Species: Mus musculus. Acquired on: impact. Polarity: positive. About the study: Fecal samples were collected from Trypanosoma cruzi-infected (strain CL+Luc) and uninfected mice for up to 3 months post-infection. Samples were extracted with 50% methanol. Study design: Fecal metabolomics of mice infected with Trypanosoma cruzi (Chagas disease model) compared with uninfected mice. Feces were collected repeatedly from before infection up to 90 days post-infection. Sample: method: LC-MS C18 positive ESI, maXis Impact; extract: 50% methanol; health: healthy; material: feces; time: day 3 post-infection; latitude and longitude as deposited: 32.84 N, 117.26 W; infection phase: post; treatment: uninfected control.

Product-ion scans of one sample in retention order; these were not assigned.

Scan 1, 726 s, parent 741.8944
| Mass | intensity (%) |
| ----- | ----- |
| 737.5042 | 74 |
| 679.4576 | 61 |
| 621.4173 | 52 |
| 563.3782 | 43 |
| 554.3731 | 52 |
| 525.3527 | 57 |
| 505.3341 | 57 |
| 496.8349 | 44 |
| 496.3322 | 86 |
| 467.8111 | 46 |
| 467.3110 | 100 |
| 447.2933 | 82 |
| 438.7895 | 46 |
| 438.2897 | 91 |
| 409.2683 | 76 |
| 389.2519 | 62 |
| 380.2485 | 58 |
| 117.0950 | 58 |

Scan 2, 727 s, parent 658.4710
| Mass | intensity (%) |
| ----- | ----- |
| 656.6892 | 56 |
| 656.4388 | 100 |
| 656.1927 | 79 |
| 655.9385 | 77 |
| 621.4242 | 54 |
| 584.3830 | 53 |
| 569.3823 | 60 |
| 540.3598 | 44 |
| 511.3362 | 52 |
| 497.3233 | 74 |
| 482.3177 | 60 |
| 475.3073 | 52 |
| 438.2897 | 72 |
| 417.2654 | 51 |
| 410.2584 | 57 |
| 226.9578 | 56 |
| 175.1359 | 49 |
| 117.0950 | 79 |

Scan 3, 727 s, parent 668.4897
| Mass | intensity (%) |
| ----- | ----- |
| 666.9591 | 27 |
| 666.7075 | 34 |
| 666.4585 | 83 |
| 666.2082 | 100 |
| 665.9560 | 67 |
| 584.3936 | 15 |
| 526.3503 | 20 |
| 525.3550 | 16 |
| 496.8349 | 16 |
| 489.3218 | 15 |
| 467.3096 | 18 |
| 447.2932 | 19 |
| 438.2890 | 16 |
| 410.2631 | 17 |
| 226.9551 | 23 |
| 175.1368 | 18 |
| 158.9677 | 18 |
| 117.0953 | 23 |

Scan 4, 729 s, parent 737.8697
| Mass | intensity (%) |
| ----- | ----- |
| 679.4611 | 78 |
| 621.4171 | 75 |
| 563.3777 | 88 |
| 554.3768 | 40 |
| 525.3521 | 58 |
| 505.3366 | 99 |
| 496.3291 | 80 |
| 467.3102 | 61 |
| 447.2934 | 87 |
| 438.2903 | 98 |
| 409.2681 | 59 |
| 389.2523 | 70 |
| 380.2472 | 39 |
| 233.1764 | 64 |
| 186.1276 | 57 |
| 175.1368 | 88 |
| 157.1264 | 39 |
| 117.0956 | 100 |

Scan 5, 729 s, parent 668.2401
| Mass | intensity (%) |
| ----- | ----- |
| 666.7081 | 34 |
| 666.4586 | 73 |
| 666.2088 | 100 |
| 665.9567 | 58 |
| 621.4129 | 17 |
| 563.3674 | 19 |
| 554.3752 | 16 |
| 525.3565 | 20 |
| 496.3337 | 19 |
| 467.3111 | 17 |
| 447.2979 | 17 |
| 438.2901 | 25 |
| 431.2827 | 15 |
| 409.2688 | 22 |
| 389.2450 | 15 |
| 226.9548 | 26 |
| 175.1369 | 17 |
| 117.0964 | 15 |

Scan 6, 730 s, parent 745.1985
| Mass | intensity (%) |
| ----- | ----- |
| 737.5042 | 77 |
| 679.4608 | 71 |
| 621.4186 | 60 |
| 563.3760 | 43 |
| 554.3743 | 49 |
| 525.3527 | 64 |
| 505.3357 | 59 |
| 496.8336 | 45 |
| 496.3309 | 79 |
| 467.8124 | 48 |
| 467.3103 | 99 |
| 447.2946 | 70 |
| 438.7927 | 48 |
| 438.2904 | 100 |
| 409.2695 | 91 |
| 389.2530 | 62 |
| 380.2481 | 59 |
| 117.0956 | 51 |

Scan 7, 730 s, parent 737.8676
| Mass | intensity (%) |
| ----- | ----- |
| 679.4593 | 68 |
| 621.4159 | 73 |
| 563.3763 | 68 |
| 554.3753 | 53 |
| 525.3526 | 58 |
| 505.3372 | 84 |
| 496.3325 | 69 |
| 467.3128 | 75 |
| 447.2934 | 100 |
| 438.2888 | 85 |
| 409.2673 | 69 |
| 389.2537 | 80 |
| 380.2482 | 55 |
| 233.1789 | 68 |
| 186.1283 | 46 |
| 175.1367 | 88 |
| 157.1270 | 50 |
| 117.0960 | 93 |

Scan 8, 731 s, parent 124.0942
| Mass | intensity (%) |
| ----- | ----- |
| 124.0910 | 100 |
| 122.1003 | 23 |
| 121.0918 | 15 |
| 120.0840 | 5 |
| 108.0789 | 4 |
| 108.0632 | 4 |
| 107.0676 | 5 |
| 106.0687 | 6 |
| 105.0491 | 4 |
| 83.0650 | 35 |
| 79.0599 | 3 |

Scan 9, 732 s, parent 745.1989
| Mass | intensity (%) |
| ----- | ----- |
| 737.5034 | 83 |
| 679.4587 | 61 |
| 621.4202 | 54 |
| 563.3770 | 45 |
| 554.3718 | 52 |
| 525.3527 | 62 |
| 505.3354 | 54 |
| 496.3312 | 80 |
| 467.8136 | 57 |
| 467.3105 | 98 |
| 447.2951 | 74 |
| 438.7917 | 57 |
| 438.2885 | 100 |
| 409.2682 | 82 |
| 389.2528 | 56 |
| 380.2471 | 63 |
| 175.1361 | 40 |
| 117.0954 | 47 |
